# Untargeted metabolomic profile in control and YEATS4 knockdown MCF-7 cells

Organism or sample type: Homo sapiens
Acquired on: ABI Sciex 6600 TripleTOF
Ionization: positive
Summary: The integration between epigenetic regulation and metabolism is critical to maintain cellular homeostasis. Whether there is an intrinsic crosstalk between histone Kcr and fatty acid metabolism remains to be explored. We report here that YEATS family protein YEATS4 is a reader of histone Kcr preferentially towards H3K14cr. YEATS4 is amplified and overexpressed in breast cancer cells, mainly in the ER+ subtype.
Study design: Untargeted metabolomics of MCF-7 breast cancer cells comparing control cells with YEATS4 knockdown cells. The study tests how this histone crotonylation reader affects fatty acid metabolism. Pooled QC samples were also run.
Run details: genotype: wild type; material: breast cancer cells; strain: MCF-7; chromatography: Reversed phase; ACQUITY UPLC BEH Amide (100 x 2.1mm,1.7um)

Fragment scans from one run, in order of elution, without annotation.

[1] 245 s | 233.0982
56.9663 6
60.0817 5
61.0859 3
71.0453 3
71.9556 3
85.0303 100
86.0350 64
98.9818 17
100.9885 3
144.1020 3

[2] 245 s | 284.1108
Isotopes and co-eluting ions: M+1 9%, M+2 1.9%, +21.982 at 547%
135.0347 4
152.0622 100

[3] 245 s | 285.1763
135.0331 5
136.0409 3
152.0622 100
153.0638 43

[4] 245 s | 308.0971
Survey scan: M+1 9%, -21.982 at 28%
55.9841 4
76.0243 8
135.0347 8
152.0639 37
153.0638 62
174.0419 100
175.0464 57
176.0463 30
226.0240 8
231.0549 8

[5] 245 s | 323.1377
86.1002 44
89.1150 22
98.9804 33
132.1030 22
171.0366 33
174.0437 22
176.0481 22
190.0204 73
240.9970 100
323.1403 33

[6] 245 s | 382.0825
86.0989 9
98.9776 5
99.0951 9
152.0570 5
190.0126 9
208.0301 5
214.9646 5
249.2656 5
250.0361 100
324.1541 5

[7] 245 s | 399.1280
86.0989 5
190.0107 5
250.0317 8
256.9681 8
268.0266 11
270.0413 5
286.0356 52
313.1464 5
358.0683 8
399.1256 100

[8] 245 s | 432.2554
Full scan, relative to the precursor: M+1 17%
56.9663 11
132.1078 11
170.0529 14
200.0309 7
243.0456 7
286.0427 11
301.1545 100
319.1610 18
331.0628 11
399.1284 14

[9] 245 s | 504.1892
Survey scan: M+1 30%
158.0469 2
167.1387 2
170.0529 5
301.1594 10
351.3112 5
357.1089 7
391.1055 5
403.1168 5
463.1058 5
504.1936 100

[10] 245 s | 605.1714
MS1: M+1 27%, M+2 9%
322.0650 100
504.1841 8

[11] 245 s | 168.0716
77.0423 27
79.0573 27
80.0601 27
83.0002 27
103.0596 100
104.0665 27
105.0652 55
120.0844 83
121.0859 27
122.0979 54

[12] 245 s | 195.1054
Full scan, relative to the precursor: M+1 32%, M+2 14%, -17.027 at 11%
64.0684 33
77.0928 33
82.0173 67
85.0122 67
94.1241 33
95.0015 100
104.0507 33
106.0312 33
108.0654 33
123.0080 67

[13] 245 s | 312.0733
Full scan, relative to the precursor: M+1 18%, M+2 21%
56.9652 10
72.9617 7
83.9774 7
98.9762 10
108.0157 7
124.0483 7
140.0417 7
170.0547 100
188.0649 22
198.9868 12

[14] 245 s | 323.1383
86.0976 23
98.9749 51
124.0467 12
132.1046 12
162.0633 12
170.0547 17
171.0329 12
190.0165 23
191.0213 23
240.9927 100

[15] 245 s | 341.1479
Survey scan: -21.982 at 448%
45.0467 15
100.9871 29
170.0547 29
196.9501 29
210.0886 44
214.9584 100
226.0114 29
238.0282 29
240.9839 29
258.9748 44

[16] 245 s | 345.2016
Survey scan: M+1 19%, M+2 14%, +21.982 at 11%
86.1041 24
168.0939 19
170.0492 56
173.0736 49
214.1042 66
239.1722 19
267.1668 24
285.1783 35
286.1593 19
304.1716 100

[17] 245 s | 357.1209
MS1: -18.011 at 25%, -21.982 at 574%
61.0859 25
74.0727 51
86.0963 25
158.1070 25
168.0939 25
173.0717 25
210.0213 38
228.0293 64
254.0029 38
357.1249 100

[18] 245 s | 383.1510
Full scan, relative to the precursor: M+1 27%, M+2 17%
132.0982 16
141.0046 16
170.0565 33
250.0317 33
251.0283 66
252.0536 49
270.0714 49
301.1546 49
323.1404 100
383.1503 66

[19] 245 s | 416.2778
62.9853 18
127.9128 9
129.0566 18
132.9054 35
154.0757 18
273.0380 18
285.1735 100
303.1871 26
315.0967 18
323.1328 18

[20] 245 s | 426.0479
88.9983 25
101.0606 25
126.0568 25
128.1005 25
132.9087 25
234.0511 50
253.0094 50
285.1711 50
366.0667 50
385.1473 100

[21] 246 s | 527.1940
73.8745 14
119.9997 7
121.9613 7
136.1459 7
147.8579 7
174.0493 21
272.1702 14
306.0938 100
328.0498 21
486.0601 21

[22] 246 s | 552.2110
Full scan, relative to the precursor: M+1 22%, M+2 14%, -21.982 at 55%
139.9203 5
142.9101 5
169.2036 5
184.0165 5
195.9219 5
206.9552 5
236.0203 5
306.0963 10
470.2099 15
552.2102 100

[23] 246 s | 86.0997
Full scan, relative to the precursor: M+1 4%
40.9300 4
41.0397 100
42.0388 10
42.9273 4
43.0572 35
44.0515 90
51.9977 5
53.9957 5
56.0503 15
69.0552 5

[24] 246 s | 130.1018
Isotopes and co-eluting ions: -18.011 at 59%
41.0379 2
43.0563 3
70.0667 100

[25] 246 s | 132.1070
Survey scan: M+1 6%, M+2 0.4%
41.0397 35
43.0554 62
44.0505 100
69.0715 2
86.0989 28

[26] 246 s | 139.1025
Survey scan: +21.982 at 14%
41.0397 4
43.0554 4
44.0515 7
54.0350 9
56.9663 31
81.0452 100
86.0976 27
122.0746 4
139.1036 4

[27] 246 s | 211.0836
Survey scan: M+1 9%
56.9652 100
71.9532 8
82.9849 8
84.9604 8
97.0050 8
100.9956 30
108.0157 26
122.0358 12
124.0483 12
158.1229 12

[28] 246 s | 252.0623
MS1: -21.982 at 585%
56.9663 100
100.9942 13
108.0142 18
122.0311 16
124.0452 65
128.9896 21
138.0993 13
140.0400 45
152.0484 16
170.0529 70

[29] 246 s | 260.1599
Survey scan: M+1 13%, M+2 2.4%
43.0222 3
56.9684 2
60.0828 3
85.0303 36
86.0989 4
98.9777 100
140.0383 2
144.1105 3
170.0492 2
260.1612 2

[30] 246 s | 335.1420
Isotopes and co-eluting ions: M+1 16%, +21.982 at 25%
67.9803 9
147.0167 25
170.0511 7
174.0271 9
176.0444 9
186.0257 11
190.0243 7
204.0400 100
214.9646 7
222.0505 9

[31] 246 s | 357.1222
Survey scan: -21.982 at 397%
74.0715 75
147.0116 50
160.9934 50
180.8938 50
204.0380 100
210.0499 50
226.0092 50
244.0304 50
256.9906 75
337.1173 75

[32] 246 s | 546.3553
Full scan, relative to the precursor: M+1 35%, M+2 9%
84.0818 6
86.0963 31
129.1045 90
242.1941 29
243.1727 5
260.2066 39
287.1491 8
373.2975 23
528.3456 7
546.3506 100

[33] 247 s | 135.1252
40.0322 3
41.0361 5
42.0479 5
43.0526 16
44.0505 100
45.0571 45
46.0740 67
47.0695 3
55.0198 3
89.1177 58

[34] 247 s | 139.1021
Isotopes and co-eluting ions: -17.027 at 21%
52.0190 5
54.0339 14
56.9663 33
69.0470 3
81.0465 100
89.1203 3
122.0746 5

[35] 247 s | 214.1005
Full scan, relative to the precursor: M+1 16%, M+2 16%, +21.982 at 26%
56.9663 21
67.0565 21
82.9989 52
86.1028 21
98.1002 21
101.0111 31
111.0100 31
124.0984 21
158.1229 100
168.0958 42

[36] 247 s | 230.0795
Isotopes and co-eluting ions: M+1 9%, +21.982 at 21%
54.9844 4
56.9652 20
71.9532 4
86.0976 4
98.9790 100
100.9914 3
108.0157 4
122.0327 3
124.0467 7
153.0308 6

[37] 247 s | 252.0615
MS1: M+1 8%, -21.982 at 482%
56.9663 100
71.9520 13
98.9777 18
100.9956 25
108.0128 30
124.0467 75
128.9944 13
140.0417 67
152.0449 16
170.0547 90

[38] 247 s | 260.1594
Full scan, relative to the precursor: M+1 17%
43.0176 4
60.0828 4
85.0303 41
86.0976 4
98.9777 100
103.0439 3
140.0400 3
144.1037 3
157.0450 4
162.1223 3

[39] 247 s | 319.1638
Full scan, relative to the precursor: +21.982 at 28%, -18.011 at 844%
85.0342 56
86.0911 14
87.0758 14
97.0396 14
98.9762 100
118.1090 14
130.0564 14
188.0630 28
214.9584 28
261.1437 28

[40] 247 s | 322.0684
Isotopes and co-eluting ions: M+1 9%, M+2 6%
56.9641 8
76.9325 8
86.0976 17
87.1007 17
93.0690 8
98.9777 8
186.0276 17
190.0204 100
204.0360 25
305.1971 17

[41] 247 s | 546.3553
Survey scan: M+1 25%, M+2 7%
84.0831 7
86.0989 22
129.1061 76
242.1941 26
260.2066 40
287.1467 5
373.2975 11
415.2526 3
433.2655 3
546.3506 100

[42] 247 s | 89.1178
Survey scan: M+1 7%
41.9040 11
43.0305 100
44.0384 13
45.0373 13
46.0254 11
50.9541 13
53.9100 11
55.0563 11
61.0705 11
72.0761 13

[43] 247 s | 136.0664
44.0496 6
45.0524 6
46.0731 4
67.0323 6
90.1208 9
92.0253 33
94.0437 9
109.0538 6
119.0364 100
136.0655 46

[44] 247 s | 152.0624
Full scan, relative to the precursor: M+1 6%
43.0314 8
55.0292 10
80.0262 8
82.0440 5
93.0121 5
107.0800 8
110.0378 39
119.0379 8
135.0363 100
152.0588 10

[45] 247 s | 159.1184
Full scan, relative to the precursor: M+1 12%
42.0333 36
55.0552 47
72.0820 100
98.9777 28
113.1106 11
115.0575 15
117.0575 21
130.0660 16
132.0820 11
142.0663 7

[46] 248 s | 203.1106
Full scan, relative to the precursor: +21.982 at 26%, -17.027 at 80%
44.0515 88
55.0563 53
70.0667 35
72.0820 100
82.9977 88
86.0637 71
119.0747 53
120.0782 88
130.0676 53
157.0485 88

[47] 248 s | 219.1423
41.0406 7
55.0573 23
60.0490 7
71.9508 7
72.0820 100
74.0618 7
86.0989 32
98.9804 72
102.0619 7
131.0616 10

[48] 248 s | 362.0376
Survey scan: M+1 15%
60.0360 20
85.0316 20
86.0950 20
98.9790 40
171.0605 40
214.9605 100
231.0742 40
260.9688 100
270.9798 100
302.1553 40

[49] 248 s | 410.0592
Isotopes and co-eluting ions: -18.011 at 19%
86.0950 5
127.1051 5
149.0274 11
174.0438 8
204.0401 11
214.9626 18
238.0087 8
252.0647 11
328.0549 100
369.1249 13

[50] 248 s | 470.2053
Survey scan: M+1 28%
52.9690 6
64.9806 6
203.2539 13
328.0498 53
346.0706 13
357.1143 13
368.9872 13
410.0625 13
429.1419 13
470.2068 100

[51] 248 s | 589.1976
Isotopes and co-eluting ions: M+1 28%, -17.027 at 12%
62.0707 4
66.0384 4
67.0323 4
73.9651 4
110.8501 4
118.1044 4
174.0438 8
306.0914 100
470.2038 8
529.1729 8

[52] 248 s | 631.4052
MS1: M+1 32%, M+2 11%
62.0906 3
69.9621 3
87.0548 3
170.9153 3
174.0530 6
184.9805 3
200.9264 3
206.0484 3
306.1012 9
631.4084 100

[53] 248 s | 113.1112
40.0216 43
41.0424 43
41.9122 43
43.0296 100
46.9722 50
70.0703 100
80.0501 50
81.0655 50
96.0867 50
113.1151 100

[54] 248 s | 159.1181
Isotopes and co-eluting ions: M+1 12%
42.0351 38
55.0552 46
72.0832 100
96.0812 8
98.9777 26
113.1106 16
115.0575 12
117.0605 13
130.0676 7
132.0836 19

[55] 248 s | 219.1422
55.0521 15
60.0479 18
69.0704 9
72.0820 100
86.0976 60
98.9763 61
128.0512 6
131.0665 6
146.0826 9
159.1229 6

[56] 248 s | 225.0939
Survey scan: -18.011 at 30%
43.0591 6
56.9641 6
72.0832 12
82.9989 100
96.0826 18
101.0111 43
101.9540 18
111.0070 39
124.0311 24
143.0176 12

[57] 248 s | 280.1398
57.0724 10
98.9791 15
101.0111 10
111.0041 10
120.0859 42
133.0643 10
149.0291 100
150.0276 60
202.0575 15
262.1849 15

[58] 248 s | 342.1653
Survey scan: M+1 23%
59.0621 42
98.9818 10
152.0588 26
153.0256 30
170.0547 82
188.0669 14
240.9883 24
283.1409 19
284.1302 23
301.1546 100

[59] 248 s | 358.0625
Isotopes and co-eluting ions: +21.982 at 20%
86.0989 7
89.0620 7
98.9805 12
103.0439 5
133.0870 5
170.0492 7
256.9704 100
286.0381 7
301.1570 7
342.1445 7

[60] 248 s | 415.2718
70.0679 22
86.1041 22
98.9735 22
119.0885 33
157.1013 44
183.1559 22
185.0953 33
243.0544 22
256.9749 100
357.1223 33

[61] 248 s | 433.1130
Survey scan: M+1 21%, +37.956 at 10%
119.1422 8
131.1180 8
133.8793 8
140.0533 8
171.9568 16
197.1336 16
332.0353 24
341.0483 16
342.0431 16
433.1134 100

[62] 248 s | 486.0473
156.8531 20
166.1011 20
167.8444 20
170.0181 20
187.0141 20
189.1110 20
328.0473 100
384.9653 40
433.1075 40
486.0446 40

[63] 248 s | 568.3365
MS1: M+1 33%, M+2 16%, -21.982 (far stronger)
77.9814 13
126.1420 7
130.8927 7
132.0998 7
293.1986 13
410.0454 13
455.2550 13
455.8039 13
508.2189 13
568.3369 100

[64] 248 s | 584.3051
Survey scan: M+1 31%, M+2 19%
102.0875 16
142.8211 8
151.8214 8
166.1174 8
181.8875 8
379.0159 16
453.1883 16
524.1513 16
568.3168 16
584.2980 100

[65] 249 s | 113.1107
43.0305 67
44.0533 33
55.0552 33
60.9026 33
68.0394 33
70.0703 33
77.0435 33
80.0501 100
82.0376 33
84.0792 33

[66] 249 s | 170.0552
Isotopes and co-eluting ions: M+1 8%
41.0379 33
56.9652 100
68.0498 67
70.0632 100
83.9787 67
93.0595 67
109.0772 67
111.0929 67
115.0575 67
124.0953 67

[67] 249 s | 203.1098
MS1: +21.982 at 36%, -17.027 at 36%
44.0505 77
53.9720 31
82.9989 62
86.0598 31
92.0644 31
119.0762 46
120.0782 62
130.0676 46
132.0449 31
157.0450 100

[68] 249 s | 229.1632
44.0505 8
54.9864 4
69.0704 8
70.0667 100
86.0976 20
98.9777 8
116.0727 28
120.0844 12
146.9196 8
183.0950 12

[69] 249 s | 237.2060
41.9113 12
70.0679 12
98.9651 12
107.0669 12
108.0478 23
109.0391 23
125.0725 100
128.0527 23
146.0623 23
237.2072 23

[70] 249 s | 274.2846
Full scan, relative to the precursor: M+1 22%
72.0606 14
98.9791 100
143.0513 29
145.0754 29
168.0903 43
173.0662 29
179.0575 29
182.1227 29
196.1128 29
214.0980 71

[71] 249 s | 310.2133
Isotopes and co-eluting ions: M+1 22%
56.9673 25
102.0917 50
168.0721 50
170.0547 100
180.0725 100
188.0669 50
198.0838 50
228.0506 50
236.1348 50
310.2162 75

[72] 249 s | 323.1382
63.0522 5
64.9183 5
86.0911 5
98.9791 63
104.9817 5
111.1181 10
210.0540 15
240.9927 100
259.0020 10
295.3346 10

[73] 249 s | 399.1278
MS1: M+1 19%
70.0679 34
98.9763 34
127.0861 34
199.0939 34
240.9992 34
254.0814 34
256.9794 51
286.0404 85
358.0737 34
399.1257 100

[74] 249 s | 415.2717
70.0691 37
86.0976 93
119.0900 56
157.1013 74
183.1578 56
185.0953 100
211.1512 74
231.1768 37
256.9771 93
357.1329 56

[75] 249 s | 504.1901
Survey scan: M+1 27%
66.9311 50
83.9504 50
86.0989 50
120.0813 50
154.9247 50
157.1013 50
242.1241 100
304.1153 100
362.0311 100
463.1241 100

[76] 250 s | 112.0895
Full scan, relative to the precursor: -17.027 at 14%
40.0225 33
41.0281 29
43.0324 100
45.0449 33
67.0359 67
68.0175 33
69.0471 67
70.0680 100
94.0343 33
95.0290 100

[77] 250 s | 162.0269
58.9942 39
61.0091 10
70.0292 100
86.9933 20
88.0227 10
98.0126 10
107.0584 10
116.0139 10
118.0863 20
120.1400 10

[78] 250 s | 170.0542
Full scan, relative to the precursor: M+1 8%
56.9674 100
68.0523 50
70.0680 75
81.0049 75
82.0696 50
83.0682 50
93.0556 50
96.0731 50
110.0763 50
115.0577 75

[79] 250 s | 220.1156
60.0469 21
72.0821 14
86.0990 50
87.1008 36
89.0356 100
98.9764 14
121.0567 14
124.0861 14
157.0839 55
185.0764 36

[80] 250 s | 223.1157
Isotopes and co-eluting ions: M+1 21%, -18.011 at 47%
42.0352 11
59.0622 13
91.0586 39
95.0509 20
98.9778 22
107.0511 12
119.0534 68
123.0456 87
136.0805 100
147.0459 23

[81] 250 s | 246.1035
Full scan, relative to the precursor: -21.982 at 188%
67.9839 20
85.0305 100
95.0550 20
98.9736 20
119.0549 30
123.0472 50
136.0805 30
147.0459 30
223.1160 20
246.1032 20

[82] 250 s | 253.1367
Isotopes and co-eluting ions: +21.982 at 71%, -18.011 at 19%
44.0553 16
56.9664 100
59.0492 16
63.9359 16
70.0480 16
72.9630 16
75.0339 16
124.0485 32
169.1801 32
171.0553 49

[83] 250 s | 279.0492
57.0714 13
98.9778 6
121.0305 2
136.0788 2
149.0276 100
201.0562 14

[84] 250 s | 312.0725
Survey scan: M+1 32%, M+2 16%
98.9764 21
122.0313 14
124.0485 29
140.0435 14
149.0259 42
156.9712 14
170.0531 100
182.9850 14
188.0652 14
198.9752 39

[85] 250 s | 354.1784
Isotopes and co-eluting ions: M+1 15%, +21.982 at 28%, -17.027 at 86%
60.0469 50
74.0607 50
116.0744 100
120.0846 50
143.0817 50
161.0971 50
166.0959 50
170.0531 75
182.0907 50
285.9149 75

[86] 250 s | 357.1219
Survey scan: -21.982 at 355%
45.0449 29
56.9695 14
75.0972 14
76.0550 14
86.0964 14
223.9964 29
244.0198 29
256.9730 43
257.9720 29
357.1175 100

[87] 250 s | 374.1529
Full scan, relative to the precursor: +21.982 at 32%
53.9597 25
71.0845 25
112.9195 25
124.1315 25
130.0069 25
197.0451 50
200.0074 50
243.0614 100
245.0285 50
357.1255 50

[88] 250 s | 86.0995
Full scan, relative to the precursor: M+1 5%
41.0389 90
42.0361 20
43.0564 41
44.0515 100
45.0458 9
47.0098 9
49.0571 9
56.0494 10
70.0668 20
86.1017 41

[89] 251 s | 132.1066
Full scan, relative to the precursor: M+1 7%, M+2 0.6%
41.0398 32
43.0555 73
44.0515 100
69.0716 3
86.0977 33

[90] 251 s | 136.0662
40.0136 2
44.0515 9
65.0147 11
67.0301 11
86.0951 12
92.0254 21
94.0424 7
109.0554 7
119.0381 100
136.0641 65

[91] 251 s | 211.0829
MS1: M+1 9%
56.9674 100
70.0174 15
82.0021 15
92.0241 15
96.9982 15
100.9929 54
108.0129 15
119.0411 15
124.0469 30
140.0452 15

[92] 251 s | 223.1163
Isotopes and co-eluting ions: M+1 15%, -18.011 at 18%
59.0611 21
91.0573 59
95.0509 36
98.9764 17
107.0540 15
119.0503 67
123.0472 100
136.0805 94
147.0476 20
165.0615 16

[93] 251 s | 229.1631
56.9653 6
59.0611 4
70.0668 100
86.1003 10
91.0586 6
116.0714 8
119.0503 6
123.0519 8
136.0805 12
146.9181 6

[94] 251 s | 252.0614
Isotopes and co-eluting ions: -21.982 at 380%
56.9642 93
70.0680 18
84.9631 18
100.9915 18
108.0159 31
124.0454 100
140.0419 31
142.0581 25
170.0531 91
189.0842 25

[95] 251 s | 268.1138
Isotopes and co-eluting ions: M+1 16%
56.9664 5
59.0514 3
73.0278 5
85.0305 3
113.9943 6
124.0454 3
136.0657 100
137.0478 5
170.0568 5
186.0125 8

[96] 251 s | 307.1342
81.0479 5
120.0815 5
122.0732 100
136.0690 7
144.0517 56
158.0860 10
164.0861 89
174.0440 32
175.0448 12
225.0177 7

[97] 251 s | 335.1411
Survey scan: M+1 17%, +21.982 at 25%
56.9674 7
67.9816 14
147.0152 26
160.0517 11
160.9972 11
170.0531 11
176.0484 11
186.0374 18
204.0384 100
214.9629 14

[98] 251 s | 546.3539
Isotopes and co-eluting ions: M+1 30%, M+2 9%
86.0977 49
129.1079 30
204.0484 20
242.1967 49
243.1709 20
260.2047 49
287.1495 20
373.3035 20
486.1569 30
546.3614 100

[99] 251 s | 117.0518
43.0305 14
44.9826 7
46.9992 14
54.0361 28
58.0684 14
59.0794 7
62.0066 7
73.9954 21
89.0197 100
102.0280 99

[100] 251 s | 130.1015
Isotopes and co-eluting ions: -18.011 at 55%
41.0407 3
43.0296 4
70.0668 100
71.0502 3
103.0540 3

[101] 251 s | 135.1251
40.0278 3
41.0380 6
42.0461 9
43.0518 9
44.0506 78
45.0552 32
46.0741 100
57.0693 3
70.0656 13
89.1178 54

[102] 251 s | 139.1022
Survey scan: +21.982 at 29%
43.0204 4
52.0008 4
54.0350 20
56.0315 4
56.9642 72
68.0152 4
70.0656 8
81.0453 100
89.1152 8
94.0656 8

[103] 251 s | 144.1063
44.0506 15
55.0543 15
74.0619 38
81.0744 23
84.0819 100
85.0914 23
98.0989 31
102.0535 23
102.9727 38
144.1039 64

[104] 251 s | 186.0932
41.0389 5
68.0499 71
84.0484 100
84.9980 23
96.0455 16
103.0127 6
114.0588 71
123.0674 6
130.0565 6
142.0564 8

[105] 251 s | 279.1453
57.0725 11
68.0499 3
70.0645 3
98.9764 9
116.0729 4
121.0320 3
136.0788 11
149.0276 100
159.0008 3
201.0522 12

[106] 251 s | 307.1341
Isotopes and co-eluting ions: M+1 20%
81.0453 3
98.9750 2
122.0732 100
126.0396 2
144.0533 38
149.0310 5
164.0861 66
174.0440 5
175.0429 5
225.0176 7

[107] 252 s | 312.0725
46.0665 14
56.9642 21
84.9618 14
86.0990 14
98.9792 28
122.0732 28
144.0499 21
164.0861 35
170.0531 100
198.9791 56

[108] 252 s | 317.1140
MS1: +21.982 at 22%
56.9674 16
98.9820 32
113.9868 81
142.0564 49
147.0867 65
158.0153 88
159.0788 32
170.0513 65
186.0125 81
256.9729 100

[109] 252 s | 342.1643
59.0632 30
98.9792 20
140.0418 15
152.0607 25
153.0258 25
170.0531 100
240.9930 62
283.1389 25
284.1282 28
301.1598 74

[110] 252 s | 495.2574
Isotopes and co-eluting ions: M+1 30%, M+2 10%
116.0699 9
120.0845 9
158.1036 9
170.0586 9
175.1247 19
226.1131 9
301.1476 19
305.1704 31
391.1088 9
495.2596 100

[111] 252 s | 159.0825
42.0343 9
54.9875 27
71.9533 22
72.0845 31
98.9777 100
113.1122 9
115.0560 11
117.0621 53
130.0661 23
132.0821 22

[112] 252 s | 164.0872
54.9833 25
63.9279 25
71.9509 25
73.0338 25
78.0410 50
82.0173 25
88.9613 25
98.9777 100
100.0277 50
111.8690 25

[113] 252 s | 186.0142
43.0573 10
56.9663 20
68.0510 100
70.0644 10
84.0470 95
84.9967 20
96.0454 36
113.0090 20
114.0558 72
123.0611 15

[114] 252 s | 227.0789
41.0407 30
56.9652 60
70.0715 30
74.0655 30
84.0844 30
84.9967 60
85.9934 30
98.9791 30
113.9897 100
124.0108 45

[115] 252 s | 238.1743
42.0315 20
59.0470 20
70.0656 100
72.0630 20
74.9291 20
86.0924 20
88.0806 20
113.9882 20
132.1063 100
196.9167 40

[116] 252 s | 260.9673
49.9688 9
55.9820 9
71.9545 9
76.0341 9
98.9763 100
99.9771 19
101.0140 9
102.9712 19
104.1095 37
219.2283 19

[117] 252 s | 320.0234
98.9791 100
110.9804 40
152.0519 40
158.9989 60
171.0000 40
191.9900 60
204.0402 60
230.0799 40
238.0002 40
256.9727 40

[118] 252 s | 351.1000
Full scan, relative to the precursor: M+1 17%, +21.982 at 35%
71.9497 25
113.9867 75
116.9739 25
122.0762 25
127.9209 25
142.0211 25
154.9387 25
158.0170 75
186.0123 100
279.0718 50
